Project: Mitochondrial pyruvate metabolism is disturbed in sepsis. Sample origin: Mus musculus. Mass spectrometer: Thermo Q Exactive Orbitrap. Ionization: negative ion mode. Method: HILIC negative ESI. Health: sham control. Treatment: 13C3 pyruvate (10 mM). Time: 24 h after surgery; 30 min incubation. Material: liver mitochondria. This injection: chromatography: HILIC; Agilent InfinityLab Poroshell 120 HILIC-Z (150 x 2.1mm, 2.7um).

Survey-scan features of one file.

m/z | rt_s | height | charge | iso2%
139.038 | 500 | 4.9e5 | - | -
402.132 | 501 | 6.1e5 | - | -
300.126 | 503 | 2.9e6 | - | -
223.019 | 504 | 2.5e6 | - | -
290.952 | 504 | 9.2e5 | - | -
292.129 | 504 | 5.3e5 | - | -
317.975 | 505 | 7.7e6 | - | -
398.981 | 505 | 1.0e6 | - | -
251.103 | 505 | 8.2e5 | - | -
237.870 | 505 | 6.0e5 | - | -
256.118 | 505 | 4.8e5 | - | -
143.991 | 506 | 9.1e5 | - | -
115.921 | 507 | 1.0e7 | - | -
238.869 | 507 | 6.5e5 | - | -
100.040 | 507 | 4.9e5 | - | -
155.002 | 507 | 1.3e7 | - | -
114.934 | 507 | 1.9e6 | - | -
169.012 | 507 | 1.5e6 | - | -
213.926 | 507 | 8.3e5 | - | -
316.977 | 508 | 4.9e6 | 1 | 13
172.958 | 508 | 1.5e6 | - | -
293.931 | 508 | 7.1e5 | - | -
217.002 | 509 | 8.4e6 | 1 | -
245.042 | 509 | 6.1e6 | 1 | -
208.950 | 509 | 5.5e6 | - | -
201.025 | 509 | 3.4e6 | 1 | 14
211.929 | 509 | 2.8e6 | - | -
153.056 | 509 | 1.4e6 | - | -
299.005 | 509 | 1.3e6 | - | -
240.870 | 509 | 9.7e5 | - | -
172.134 | 509 | 9.3e5 | - | -
237.950 | 509 | 8.1e5 | - | -
171.027 | 509 | 8.0e5 | - | -
115.921 | 509 | 1.1e7 | - | -
94.981 | 509 | 2.9e6 | - | -
96.970 | 510 | 1.5e7 | - | -
318.972 | 510 | 1.9e6 | - | -
399.978 | 510 | 1.2e6 | - | -
219.978 | 510 | 9.8e5 | - | -
221.955 | 510 | 7.2e5 | - | -
240.968 | 510 | 6.6e5 | - | -
233.994 | 510 | 4.7e5 | - | -
185.043 | 510 | 3.4e6 | - | -
236.976 | 510 | 1.9e6 | - | -
175.962 | 510 | 6.8e5 | - | -
156.998 | 510 | 4.8e5 | - | -
262.970 | 511 | 5.6e5 | - | -
158.939 | 511 | 5.6e5 | - | -
237.971 | 511 | 7.2e5 | - | -
207.952 | 514 | 6.9e5 | - | -
118.927 | 515 | 1.2e6 | - | -
270.942 | 515 | 8.0e5 | - | -
103.040 | 516 | 1.5e7 | - | -
174.113 | 516 | 1.6e6 | - | -
157.012 | 516 | 9.4e5 | - | -
231.098 | 517 | 2.2e6 | 1 | -
236.979 | 517 | 5.5e5 | - | -
191.947 | 517 | 7.9e5 | - | -
103.040 | 518 | 1.6e7 | - | -
115.921 | 518 | 1.2e7 | 1 | -
235.978 | 518 | 2.9e6 | - | -
182.076 | 518 | 2.6e6 | - | -
265.118 | 518 | 9.7e5 | - | -
190.949 | 518 | 8.5e5 | - | -
308.097 | 518 | 6.8e5 | - | -
164.066 | 518 | 5.4e5 | - | -
141.018 | 518 | 4.8e5 | - | -
218.980 | 519 | 1.3e6 | - | -
89.926 | 519 | 5.7e5 | - | -
560.140 | 519 | 9.8e5 | 1 | -
78.959 | 520 | 7.9e6 | - | -
279.565 | 520 | 9.5e5 | - | -
115.921 | 521 | 1.1e7 | - | -
117.929 | 521 | 4.5e6 | - | -
178.972 | 522 | 1.0e7 | - | -
396.113 | 522 | 8.9e5 | - | -
260.975 | 522 | 1.3e6 | - | -
377.913 | 522 | 5.7e5 | - | -
295.910 | 523 | 2.6e6 | - | -
206.967 | 523 | 9.7e5 | - | -
176.936 | 524 | 5.5e6 | - | -
134.895 | 524 | 1.2e6 | - | -
161.914 | 524 | 1.1e6 | - | -
220.082 | 524 | 7.2e5 | - | -
296.907 | 524 | 6.3e5 | - | -
439.085 | 524 | 1.4e6 | - | -
254.958 | 524 | 1.3e6 | - | -
98.974 | 524 | 9.8e5 | - | -
376.134 | 524 | 9.6e5 | - | -
421.064 | 524 | 5.5e5 | - | -
216.853 | 524 | 5.3e5 | - | -
314.904 | 525 | 1.4e6 | - | -
273.928 | 525 | 1.3e6 | - | -
222.998 | 525 | 1.3e6 | - | -
310.886 | 525 | 1.1e6 | - | -
412.881 | 525 | 6.2e5 | - | -
238.980 | 525 | 6.1e5 | - | -
298.930 | 525 | 5.8e5 | - | -
194.946 | 525 | 1.3e7 | - | -
178.972 | 525 | 1.1e7 | 1 | -
292.922 | 525 | 1.1e6 | - | -
181.947 | 525 | 7.4e5 | - | -
296.162 | 525 | 5.6e5 | - | -
172.985 | 525 | 4.9e5 | - | -
213.908 | 526 | 1.2e7 | 1 | -
115.921 | 526 | 1.2e7 | - | -
212.910 | 526 | 8.0e6 | 1 | 40
216.928 | 526 | 6.9e6 | - | -
176.936 | 526 | 6.8e6 | - | -
174.947 | 526 | 4.0e6 | - | -
186.885 | 526 | 2.7e6 | - | -
311.884 | 526 | 2.7e6 | - | -
207.051 | 526 | 2.2e6 | 1 | -
280.167 | 526 | 2.2e6 | 1 | -
196.894 | 526 | 1.7e6 | - | -
294.912 | 526 | 1.7e6 | - | -
185.887 | 526 | 1.6e6 | - | -
191.019 | 526 | 1.5e6 | - | -
198.918 | 526 | 1.3e6 | - | -
355.930 | 526 | 9.7e5 | - | -
168.920 | 526 | 8.5e5 | - | -
250.865 | 526 | 7.0e5 | - | -
187.882 | 526 | 6.7e5 | - | -
159.965 | 526 | 5.6e5 | - | -
251.863 | 526 | 5.3e5 | - | -
312.881 | 526 | 5.1e5 | - | -
209.066 | 526 | 9.4e5 | - | -
333.865 | 526 | 7.6e5 | - | -
201.017 | 526 | 7.1e5 | - | -
349.839 | 526 | 6.4e5 | - | -
122.907 | 528 | 7.9e5 | - | -
164.957 | 528 | 5.5e5 | - | -
88.004 | 528 | 5.3e5 | - | -
96.971 | 528 | 1.4e6 | - | -
175.063 | 528 | 1.4e6 | - | -
156.991 | 528 | 9.7e5 | - | -
177.040 | 528 | 8.9e5 | - | -
173.057 | 528 | 6.8e5 | - | -
140.917 | 528 | 5.0e5 | - | -
152.996 | 529 | 4.6e6 | - | -
124.991 | 530 | 1.8e6 | - | -
148.053 | 530 | 5.5e5 | - | -
318.227 | 530 | 4.1e6 | 1 | -
304.211 | 530 | 9.0e5 | 1 | -
146.046 | 531 | 2.1e6 | - | -
310.105 | 531 | 5.1e5 | - | -
211.929 | 532 | 3.7e6 | - | -
210.931 | 532 | 2.4e6 | - | -
132.946 | 532 | 1.9e6 | - | -
189.864 | 532 | 1.5e6 | - | -
229.082 | 532 | 1.4e6 | - | -
213.926 | 532 | 1.3e6 | - | -
116.972 | 532 | 1.1e6 | - | -
294.183 | 532 | 9.8e5 | - | -
187.884 | 532 | 9.6e5 | - | -
298.141 | 532 | 9.4e5 | - | -
321.230 | 532 | 8.1e5 | - | -
188.866 | 532 | 6.9e5 | - | -
212.926 | 532 | 6.8e5 | - | -
332.138 | 532 | 6.8e5 | - | -
270.139 | 532 | 6.5e5 | - | -
136.892 | 532 | 5.4e5 | - | -
293.931 | 532 | 5.3e5 | - | -
134.895 | 532 | 1.8e6 | - | -
210.090 | 532 | 8.8e5 | - | -
134.943 | 532 | 6.5e5 | - | -
189.882 | 532 | 6.0e5 | - | -
72.993 | 533 | 1.9e6 | - | -
194.095 | 533 | 1.2e6 | - | -
232.087 | 533 | 5.7e5 | - | -
154.928 | 533 | 1.2e6 | - | -
130.957 | 533 | 7.5e5 | - | -
377.084 | 534 | 1.1e6 | - | -
130.014 | 534 | 7.6e5 | - | -
184.928 | 535 | 6.2e5 | - | -
306.949 | 537 | 5.0e5 | - | -
227.140 | 537 | 4.9e6 | - | -
208.973 | 537 | 3.5e6 | - | -
187.072 | 537 | 1.3e6 | - | -
149.993 | 537 | 9.1e5 | - | -
245.930 | 537 | 6.9e5 | - | -
139.007 | 537 | 6.5e5 | - | -
180.952 | 537 | 5.6e5 | - | -
289.977 | 537 | 5.1e5 | - | -
211.993 | 538 | 4.6e6 | - | -
207.975 | 538 | 4.1e6 | - | -
190.011 | 538 | 3.8e6 | - | -
209.970 | 538 | 1.5e6 | - | -
243.098 | 538 | 1.1e6 | - | -
241.993 | 538 | 7.6e5 | - | -
290.975 | 538 | 5.8e5 | - | -
368.152 | 538 | 5.3e5 | - | -
160.022 | 538 | 5.2e5 | - | -
207.058 | 539 | 7.9e6 | - | -
188.022 | 539 | 2.2e6 | - | -
384.268 | 539 | 7.7e5 | - | -
234.045 | 539 | 5.2e5 | - | -
351.247 | 539 | 4.7e5 | - | -
204.048 | 539 | 1.5e6 | - | -
240.995 | 539 | 1.2e6 | - | -
